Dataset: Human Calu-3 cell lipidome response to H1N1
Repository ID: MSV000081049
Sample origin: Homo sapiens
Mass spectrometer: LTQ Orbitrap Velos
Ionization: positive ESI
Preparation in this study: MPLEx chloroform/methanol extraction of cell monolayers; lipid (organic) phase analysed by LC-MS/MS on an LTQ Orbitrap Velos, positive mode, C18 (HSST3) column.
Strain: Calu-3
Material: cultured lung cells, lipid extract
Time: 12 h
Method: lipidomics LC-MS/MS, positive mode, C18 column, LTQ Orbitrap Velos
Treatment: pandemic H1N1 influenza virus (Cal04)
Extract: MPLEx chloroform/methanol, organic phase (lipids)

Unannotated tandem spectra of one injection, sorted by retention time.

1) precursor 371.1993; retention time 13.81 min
**LARGE [above 25% of base peak]** 158.996, 215.011, 355.075, 371.204
**SMALL [below 25%]** 79.020, 83.082, 94.987, 140.990, 160.109, 211.007, 250.938, 259.004, 266.949, 271.216, 328.860, 353.068, 360.144

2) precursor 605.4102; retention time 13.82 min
**LARGE [above 25% of base peak]** 265.215, 547.380
**SMALL [below 25%]** 135.007, 137.177, 149.160, 247.277, 249.286, 267.305, 321.304, 341.363, 487.195, 509.266, 531.740, 545.525, 546.351, 548.229, 549.158, 562.337, 569.481, 570.509, 587.450, 588.469

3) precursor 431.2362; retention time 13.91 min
**LARGE [above 25% of base peak]** 98.984, 319.109, 375.172
**SMALL [below 25%]** 208.953, 210.950, 263.046, 318.926, 320.919, 413.073

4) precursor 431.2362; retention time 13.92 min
**LARGE [above 25% of base peak]** 320.848, 375.139
**SMALL [below 25%]** 208.915, 210.933, 318.910, 321.892, 413.192

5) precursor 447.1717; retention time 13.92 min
**LARGE [above 25% of base peak]** 161.036, 179.047, 335.044, 391.107
**SMALL [below 25%]** 147.020, 149.036, 175.016, 231.078, 239.047, 241.063, 259.013, 447.169

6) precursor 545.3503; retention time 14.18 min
**LARGE [above 25% of base peak]** 184.036, 485.292, 526.478, 527.482
**SMALL [below 25%]** 125.035, 185.189, 207.973, 269.099, 381.073, 410.301, 415.211, 429.245, 434.215, 441.146, 477.395, 478.568, 486.216, 487.496, 502.093, 510.322, 528.449, 545.352

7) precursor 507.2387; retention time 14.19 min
**LARGE [above 25% of base peak]** 490.283
**SMALL [below 25%]** 244.166, 287.015, 302.376, 367.277, 402.175, 405.168, 406.298, 409.729, 414.806, 415.503, 419.190, 422.169, 441.241, 445.813, 447.219, 449.356, 451.326, 462.819, 489.227, 498.806, 499.931

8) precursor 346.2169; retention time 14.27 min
**LARGE [above 25% of base peak]** 207.231, 311.018, 327.981
**SMALL [below 25%]** 109.967, 133.031, 164.088, 174.069, 203.080, 238.979, 250.985, 274.074, 287.020, 300.056, 302.811, 328.652

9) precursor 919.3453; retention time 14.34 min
**LARGE [above 25% of base peak]** 471.215, 549.248, 831.709, 832.769, 856.199, 875.985, 901.476
**SMALL [below 25%]** 433.232, 487.257, 550.266, 555.227, 609.373, 633.258, 647.527, 688.205, 727.831, 733.486, 734.686, 831.085, 874.428, 890.782, 900.527

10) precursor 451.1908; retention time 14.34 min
**LARGE [above 25% of base peak]** 117.010, 165.031, 339.039, 395.101
**SMALL [below 25%]** 118.013, 119.014, 147.020, 148.024, 149.025, 149.036, 167.035, 175.015, 231.078, 241.060, 243.017, 244.021, 245.022, 297.124, 331.130, 353.187, 363.104, 419.165

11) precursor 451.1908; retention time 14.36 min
**LARGE [above 25% of base peak]** 242.928, 244.911, 395.057
**SMALL [below 25%]** 146.968, 148.964, 165.104, 244.011, 331.247, 339.043, 363.042, 371.240, 387.251, 393.081, 394.185, 396.326, 415.114, 418.165, 419.204, 421.197, 433.210, 434.141, 435.133

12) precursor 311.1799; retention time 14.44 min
**LARGE [above 25% of base peak]** 207.019, 233.073
**SMALL [below 25%]** 105.062, 107.073, 117.107, 129.007, 131.047, 143.088, 167.083, 181.116, 193.051, 195.125, 205.050, 215.102, 219.142, 241.189, 255.263, 265.154, 275.285, 283.018, 293.234, 294.274

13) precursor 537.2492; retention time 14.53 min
**LARGE [above 25% of base peak]** 149.045, 281.051, 282.051, 299.061, 300.062, 345.977, 416.037
**SMALL [below 25%]** 147.066, 150.044, 167.056, 196.799, 221.086, 222.089, 223.064, 224.061, 327.965, 341.019, 342.020, 344.977, 359.027, 360.029, 415.035

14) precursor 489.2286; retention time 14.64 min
**LARGE [above 25% of base peak]** 432.212, 433.270
**SMALL [below 25%]** 250.087, 298.162, 353.196, 367.298, 376.264, 377.144, 401.130, 426.958, 429.121, 439.190, 443.307, 444.186, 448.284, 453.312, 466.918, 471.388, 472.422, 480.254, 480.874, 489.228

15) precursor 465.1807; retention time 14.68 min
**LARGE [above 25% of base peak]** 387.200, 433.164
**SMALL [below 25%]** 331.133, 369.301, 377.111, 409.104, 456.787

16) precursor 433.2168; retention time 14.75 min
**LARGE [above 25% of base peak]** 98.984, 193.101, 377.090
**SMALL [below 25%]** 105.034, 115.054, 117.010, 147.020, 147.117, 165.031, 175.015, 208.953, 210.950, 212.947, 241.063, 243.020, 244.997, 245.022, 273.212, 281.120, 320.920, 321.029, 347.078

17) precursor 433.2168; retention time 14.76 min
**LARGE [above 25% of base peak]** 104.960, 309.118, 320.886, 322.846, 377.081, 415.166
**SMALL [below 25%]** 193.068, 208.899, 210.881, 212.971, 271.198, 273.221, 279.083, 313.023, 318.948, 320.047, 323.835, 335.249, 337.138, 376.109, 414.156, 416.245

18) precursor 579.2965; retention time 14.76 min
**LARGE [above 25% of base peak]** 117.010, 331.130, 387.192, 433.154, 465.179
**SMALL [below 25%]** 106.885, 122.072, 179.050, 322.153, 337.024, 352.923, 359.081, 369.181, 377.092, 393.087, 409.117, 415.140, 425.671, 467.090, 483.561, 515.337, 523.159

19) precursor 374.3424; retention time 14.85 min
**LARGE [above 25% of base peak]** 255.232, 374.342
**SMALL [below 25%]** 91.054, 105.070, 119.085, 133.065, 149.035, 161.036, 210.186, 211.205, 223.052, 239.237, 240.268, 243.018, 279.115, 319.049, 357.128

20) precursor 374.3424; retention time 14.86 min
**LARGE [above 25% of base peak]** 255.169, 319.048
**SMALL [below 25%]** 120.048, 188.106, 211.158, 239.257, 240.259, 254.131, 255.833, 262.998, 276.171, 314.153, 315.954, 318.096, 327.744, 329.031, 356.205, 357.166

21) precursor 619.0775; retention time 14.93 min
**LARGE [above 25% of base peak]** 601.044
**SMALL [below 25%]** 155.039, 253.083, 279.286, 335.356, 442.721, 451.236, 453.398, 475.334, 479.321, 495.097, 499.150, 521.567, 531.305, 544.897, 559.364, 561.393, 563.319, 572.605, 573.398, 574.997, 602.359

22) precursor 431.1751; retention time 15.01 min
**LARGE [above 25% of base peak]** 271.161, 318.981, 320.875, 335.164, 375.112
**SMALL [below 25%]** 159.077, 185.152, 204.993, 208.988, 210.999, 213.169, 215.127, 223.105, 237.278, 241.158, 243.116, 279.068, 319.941, 321.951, 353.240, 367.221, 413.170

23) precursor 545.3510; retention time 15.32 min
**LARGE [above 25% of base peak]** 485.290, 527.424
**SMALL [below 25%]** 184.027, 283.273, 309.118, 397.090, 419.284, 465.714, 470.386, 473.058, 486.397, 487.309, 489.159, 498.884, 500.203, 501.231, 508.958, 509.581, 526.423, 528.328, 536.398, 537.104

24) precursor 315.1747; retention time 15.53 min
**LARGE [above 25% of base peak]** 117.008
**SMALL [below 25%]** 121.013, 193.065, 195.129, 297.110

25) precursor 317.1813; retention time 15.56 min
**LARGE [above 25% of base peak]** 117.014, 118.021, 119.063, 299.081
**SMALL [below 25%]** 106.118, 120.998, 122.043, 123.112, 193.177, 194.049, 195.058, 196.124, 197.157, 221.051, 239.072, 256.293, 261.154

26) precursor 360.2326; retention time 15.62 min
**LARGE [above 25% of base peak]** 325.215, 342.326, 343.229
**SMALL [below 25%]** 105.973, 194.226, 222.260, 238.155, 255.193, 256.210, 272.182, 274.165, 275.003, 294.142, 300.115, 301.013, 315.138, 316.063, 324.145, 326.179, 328.073, 344.053, 350.873

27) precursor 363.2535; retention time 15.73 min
**LARGE [above 25% of base peak]** 99.078, 247.029, 345.166
**SMALL [below 25%]** 133.048, 149.002, 177.155, 195.098, 257.202, 265.164, 271.175, 277.140, 287.097, 289.192, 301.191, 303.091, 305.115, 307.121, 319.207, 321.304, 327.297, 331.087, 346.354

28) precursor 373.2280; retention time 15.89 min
**LARGE [above 25% of base peak]** 187.169, 317.194, 355.312
**SMALL [below 25%]** 227.137, 241.142, 251.165, 263.050, 269.130, 284.263, 287.967, 291.029, 295.149, 299.087, 309.996, 313.153, 315.106, 327.335, 329.103, 331.221, 341.165, 356.211, 357.138

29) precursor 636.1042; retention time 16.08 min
**LARGE [above 25% of base peak]** 601.048, 618.547, 619.253
**SMALL [below 25%]** 184.120, 529.468, 533.806, 549.304, 550.968, 573.137, 575.252, 576.219, 578.194, 579.392, 580.391, 582.256, 591.943, 593.085, 605.201, 607.411, 615.393, 617.601, 620.858

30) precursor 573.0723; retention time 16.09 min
**LARGE [above 25% of base peak]** 109.065, 184.073, 573.072
**SMALL [below 25%]** 127.075, 133.086, 144.006, 167.978, 185.077, 278.223, 392.068, 481.975, 511.205, 517.046, 545.073

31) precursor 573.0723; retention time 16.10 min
**LARGE [above 25% of base peak]** 183.958, 554.205, 555.360, 564.107
**SMALL [below 25%]** 185.079, 384.374, 435.310, 447.459, 482.389, 510.061, 511.304, 512.267, 513.240, 515.201, 517.030, 527.459, 528.416, 529.160, 530.575, 537.322, 545.182, 556.423

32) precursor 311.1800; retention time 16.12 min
**LARGE [above 25% of base peak]** 233.091
**SMALL [below 25%]** 105.022, 131.085, 143.039, 151.158, 155.103, 167.021, 181.046, 191.075, 193.055, 195.112, 205.040, 207.029, 219.044, 275.293, 279.310, 293.179

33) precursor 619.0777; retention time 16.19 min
**LARGE [above 25% of base peak]** 559.159, 563.326, 573.541, 575.787, 583.342, 600.547, 601.286
**SMALL [below 25%]** 227.156, 265.312, 277.281, 287.170, 306.984, 433.353, 443.853, 447.338, 448.431, 455.298, 513.193, 532.074, 534.424, 574.685, 587.304

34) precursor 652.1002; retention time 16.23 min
**LARGE [above 25% of base peak]** 115.075, 143.070
**SMALL [below 25%]** 93.931, 116.933, 126.991, 128.883, 133.087, 156.102, 171.066, 174.056, 184.073, 238.776, 302.312, 348.767, 363.185, 363.223, 464.720, 498.274, 547.054

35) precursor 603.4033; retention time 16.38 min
**LARGE [above 25% of base peak]** 518.385, 545.348
**SMALL [below 25%]** 267.201, 339.378, 348.297, 349.913, 363.415, 457.411, 465.545, 493.115, 505.352, 515.378, 533.537, 535.389, 543.194, 546.049, 559.035, 568.587, 581.164, 585.423, 586.556, 594.499

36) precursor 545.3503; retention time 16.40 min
**LARGE [above 25% of base peak]** 484.986, 487.152, 501.299, 526.803, 527.421, 528.289, 539.573
**SMALL [below 25%]** 283.197, 399.442, 445.421, 459.535, 461.143, 468.252, 469.365, 485.780, 489.252, 513.400, 514.184, 515.419, 517.920, 518.929, 536.728

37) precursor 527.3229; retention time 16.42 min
**LARGE [above 25% of base peak]** 191.083, 398.112, 454.148, 510.300
**SMALL [below 25%]** 135.053, 149.105, 297.213, 452.887, 467.271, 469.145, 471.104, 484.148, 507.815, 509.424, 518.784

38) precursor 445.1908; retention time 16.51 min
**LARGE [above 25% of base peak]** 241.160, 271.168, 335.160, 389.091
**SMALL [below 25%]** 159.088, 185.078, 213.137, 215.078, 222.996, 243.103, 279.095, 325.215, 333.056, 341.093, 353.256, 381.310, 389.772, 427.382, 428.945

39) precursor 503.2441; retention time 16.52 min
**LARGE [above 25% of base peak]** 92.871, 108.044, 133.086, 149.044, 155.009, 233.030, 287.187, 292.236, 303.278, 429.764, 444.252, 476.802

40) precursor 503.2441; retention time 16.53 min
**LARGE [above 25% of base peak]** 485.261, 486.329
**SMALL [below 25%]** 281.098, 297.127, 331.111, 362.283, 367.267, 377.180, 399.340, 419.102, 429.346, 442.686, 447.307, 457.442, 459.139, 459.950, 468.300, 471.368, 472.221, 487.387, 494.489, 495.338

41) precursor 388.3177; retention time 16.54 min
**LARGE [above 25% of base peak]** 223.051, 269.247, 333.065
**SMALL [below 25%]** 133.086, 158.109, 177.067, 187.134, 241.062, 255.232, 279.115, 284.352, 293.952, 297.124, 324.371, 359.234

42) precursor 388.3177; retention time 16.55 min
**LARGE [above 25% of base peak]** 269.180, 332.993, 370.368, 371.217
**SMALL [below 25%]** 177.136, 193.023, 194.062, 223.049, 255.222, 279.095, 287.072, 301.941, 303.127, 307.029, 315.240, 328.128, 340.364, 343.156, 344.244, 345.070, 346.210, 356.246

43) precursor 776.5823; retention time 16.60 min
**LARGE [above 25% of base peak]** 591.668, 758.704, 759.548
**SMALL [below 25%]** 242.832, 301.232, 392.421, 436.281, 485.230, 580.233, 618.938, 620.096, 632.425, 687.511, 689.189, 689.941, 700.377, 704.482, 714.553, 716.793, 743.013, 767.759, 774.879

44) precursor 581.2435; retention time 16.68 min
**LARGE [above 25% of base peak]** 525.180, 581.243
**SMALL [below 25%]** 122.072, 147.117, 184.073, 189.165, 239.047, 295.110, 337.023, 393.086, 469.117

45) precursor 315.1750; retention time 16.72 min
**LARGE [above 25% of base peak]** 117.063
**SMALL [below 25%]** 105.110, 121.046, 129.124, 187.053, 193.077, 195.096, 197.057, 205.092, 219.174, 237.158, 241.158, 269.208, 297.115, 297.924

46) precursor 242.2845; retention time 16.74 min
**LARGE [above 25% of base peak]** 224.133, 225.203
**SMALL [below 25%]** 84.071, 102.060, 136.998, 160.109, 165.134, 169.216, 172.076, 178.183, 181.961, 184.043, 184.811, 186.221, 189.051, 196.046, 197.859, 198.878, 201.874, 206.224, 210.204, 228.226

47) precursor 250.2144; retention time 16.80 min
**LARGE [above 25% of base peak]** 232.158, 233.017
**SMALL [below 25%]** 95.089, 106.015, 122.915, 124.155, 132.135, 133.105, 134.066, 135.109, 136.131, 155.170, 156.992, 169.950, 177.170, 189.006, 190.146, 193.927, 205.087, 206.104, 207.102, 222.133

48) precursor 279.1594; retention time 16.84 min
**LARGE [above 25% of base peak]** 148.971, 205.062, 261.233, 279.156
**SMALL [below 25%]** 111.095, 134.924, 155.064, 159.117, 166.833, 169.118, 177.136, 181.126, 193.170, 206.070, 207.175, 215.156, 218.921, 223.007, 233.204, 251.090, 262.274, 270.216

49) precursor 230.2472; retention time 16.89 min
**LARGE [above 25% of base peak]** 187.875, 213.127
**SMALL [below 25%]** 118.112, 170.052, 185.205, 185.960, 188.962, 195.130, 202.208

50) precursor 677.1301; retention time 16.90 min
**LARGE [above 25% of base peak]** 184.073, 515.318
**SMALL [below 25%]** 133.990, 173.059, 176.158, 185.870, 254.196, 301.109, 415.719, 494.956, 517.975, 602.383, 657.446

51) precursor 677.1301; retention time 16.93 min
**LARGE [above 25% of base peak]** 515.463, 616.575, 620.257, 621.238, 632.805, 634.071, 658.516, 659.272
**SMALL [below 25%]** 219.077, 282.997, 557.427, 578.981, 592.143, 614.110, 631.576, 641.419, 645.623, 649.488, 654.531, 656.116, 660.080, 668.620

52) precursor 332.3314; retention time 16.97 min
**LARGE [above 25% of base peak]** 119.114, 212.126, 290.288, 315.147
**SMALL [below 25%]** 204.018, 240.240, 269.104, 271.940, 297.236, 314.190

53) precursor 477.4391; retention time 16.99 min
**LARGE [above 25% of base peak]** 341.371, 421.141
**SMALL [below 25%]** 104.114, 128.967, 250.276, 283.319, 291.239, 370.780, 393.197, 415.281, 417.285, 417.996, 418.952, 422.008, 431.420, 433.159, 434.221, 435.342, 441.421, 459.280, 460.336, 468.823

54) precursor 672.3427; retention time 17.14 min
**LARGE [above 25% of base peak]** 654.348, 655.358
**SMALL [below 25%]** 433.787, 459.425, 473.381, 518.265, 574.477, 576.778, 587.336, 591.996, 597.424, 612.290, 614.225, 616.274, 617.370, 627.560, 628.263, 637.010, 637.696, 642.252, 662.766, 663.539

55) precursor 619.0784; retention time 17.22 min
**LARGE [above 25% of base peak]** 573.163, 601.060
**SMALL [below 25%]** 127.046, 155.054, 520.405

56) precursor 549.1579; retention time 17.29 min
**LARGE [above 25% of base peak]** 443.229, 493.267, 530.418, 531.338, 532.210, 540.608
**SMALL [below 25%]** 117.015, 184.053, 207.988, 430.737, 444.305, 461.339, 462.350, 486.948, 488.568, 489.384, 491.389, 505.212, 508.065, 513.158, 519.321, 526.393

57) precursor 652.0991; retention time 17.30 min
**LARGE [above 25% of base peak]** 115.075, 143.070
**SMALL [below 25%]** 91.930, 111.044, 115.950, 125.060, 158.173, 171.065, 184.072, 226.808, 252.787, 254.192, 305.929, 452.880, 487.701, 547.056, 561.602, 561.663, 601.706

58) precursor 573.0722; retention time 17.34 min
**LARGE [above 25% of base peak]** 184.051, 517.096, 554.337, 555.477
**SMALL [below 25%]** 409.320, 411.319, 427.402, 447.356, 487.854, 505.259, 512.794, 513.438, 514.400, 515.351, 529.372, 530.003, 536.460, 537.394, 545.181, 556.499, 564.162, 564.885

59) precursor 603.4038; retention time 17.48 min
**LARGE [above 25% of base peak]** 379.254, 518.365, 542.986, 545.022, 546.756, 558.931, 560.248, 575.227, 585.091, 586.007
**SMALL [below 25%]** 263.031, 321.271, 439.487, 463.038, 465.283, 519.120, 520.562, 528.150, 541.481, 547.563, 596.019, 596.628

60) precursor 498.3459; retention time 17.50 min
**LARGE [above 25% of base peak]** 480.310
**SMALL [below 25%]** 104.133, 184.076, 184.976, 186.022, 356.348, 365.073, 468.076, 478.468, 481.387
